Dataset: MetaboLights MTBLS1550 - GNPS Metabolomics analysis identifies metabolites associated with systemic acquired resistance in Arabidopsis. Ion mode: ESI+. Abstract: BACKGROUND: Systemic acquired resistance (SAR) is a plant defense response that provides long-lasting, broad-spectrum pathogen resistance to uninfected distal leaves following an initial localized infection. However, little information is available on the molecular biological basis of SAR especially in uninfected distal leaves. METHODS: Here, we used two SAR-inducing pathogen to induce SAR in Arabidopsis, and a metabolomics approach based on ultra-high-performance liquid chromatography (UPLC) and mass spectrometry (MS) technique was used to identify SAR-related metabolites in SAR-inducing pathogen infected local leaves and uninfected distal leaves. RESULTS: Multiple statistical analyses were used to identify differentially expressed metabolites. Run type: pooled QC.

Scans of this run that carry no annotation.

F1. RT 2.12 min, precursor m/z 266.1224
DOMINANT (above 50% of base peak) | 156.9975, 241.0910, 243.1070
MAJOR (15-50%) | 116.9664, 197.0290, 199.0445, 266.1219
MINOR (4-15%) | 80.9456, 142.9818, 156.0010, 158.9767, 183.0133, 185.0290, 257.1225

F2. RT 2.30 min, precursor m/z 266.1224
DOMINANT (above 50% of base peak) | 156.9974, 241.0912, 243.1065
MAJOR (15-50%) | 116.9664, 142.9818, 197.0289, 199.0444, 266.1227
MINOR (4-15%) | 80.9456, 156.0011, 158.9768, 159.0124, 185.0290, 242.0923

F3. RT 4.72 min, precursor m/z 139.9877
DOMINANT (above 50% of base peak) | 121.0286
MINOR (4-15%) | 65.0393, 98.9845, 116.9724, 122.0319
TRACE (below 4%) | 56.9656, 57.9356, 69.0341, 80.9456, 93.0340, 95.0495, 95.0859, 99.0808, 100.0247

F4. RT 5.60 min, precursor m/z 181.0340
DOMINANT (above 50% of base peak) | 114.0374, 116.0332
MAJOR (15-50%) | 55.0551, 71.9909, 73.9867
MINOR (4-15%) | 115.0412, 116.9721, 117.0366, 119.0527, 121.0485
TRACE (below 4%) | 56.0584, 98.0604, 136.0757, 164.0704

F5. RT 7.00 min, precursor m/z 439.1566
DOMINANT (above 50% of base peak) | 220.0822
MAJOR (15-50%) | 55.0550
MINOR (4-15%) | 97.1015, 123.1044, 156.0840, 221.0849
TRACE (below 4%) | 69.0705, 108.0812, 140.1062, 147.0844

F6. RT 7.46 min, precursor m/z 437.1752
DOMINANT (above 50% of base peak) | 437.1754
MINOR (4-15%) | 283.0974, 360.1363
TRACE (below 4%) | 359.1284, 361.1403

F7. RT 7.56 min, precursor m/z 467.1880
DOMINANT (above 50% of base peak) | 234.0979
MAJOR (15-50%) | 69.0705, 170.0997
MINOR (4-15%) | 55.0550, 114.0375
TRACE (below 4%) | 65.0062, 108.0811, 137.1197, 161.0995, 235.1009

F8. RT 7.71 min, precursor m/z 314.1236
DOMINANT (above 50% of base peak) | 114.0374
MAJOR (15-50%) | 71.9909
MINOR (4-15%) | 55.0551, 314.1235
TRACE (below 4%) | 115.0412

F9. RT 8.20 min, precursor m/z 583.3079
DOMINANT (above 50% of base peak) | 297.1235, 583.3116
MINOR (4-15%) | 67.0550, 73.9359, 134.8709, 144.8992, 171.0688, 209.1085, 251.1199, 441.2110, 470.1252

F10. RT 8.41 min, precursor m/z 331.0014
DOMINANT (above 50% of base peak) | 98.9845
MAJOR (15-50%) | 176.9890
MINOR (4-15%) | 130.0650, 174.9919, 252.9967
TRACE (below 4%) | 100.9886, 116.9949, 175.9960, 201.0478, 254.0003, 254.9940, 331.0025

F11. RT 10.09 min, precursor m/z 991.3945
DOMINANT (above 50% of base peak) | 991.3945
MAJOR (15-50%) | 829.3397
MINOR (4-15%) | 769.3171, 948.0514
TRACE (below 4%) | 148.1234

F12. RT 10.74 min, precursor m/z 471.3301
DOMINANT (above 50% of base peak) | 57.0707, 197.1648, 359.2068
MAJOR (15-50%) | 89.0604, 121.0650, 133.0853, 165.0899, 192.8351, 267.2068, 414.8305, 443.8050
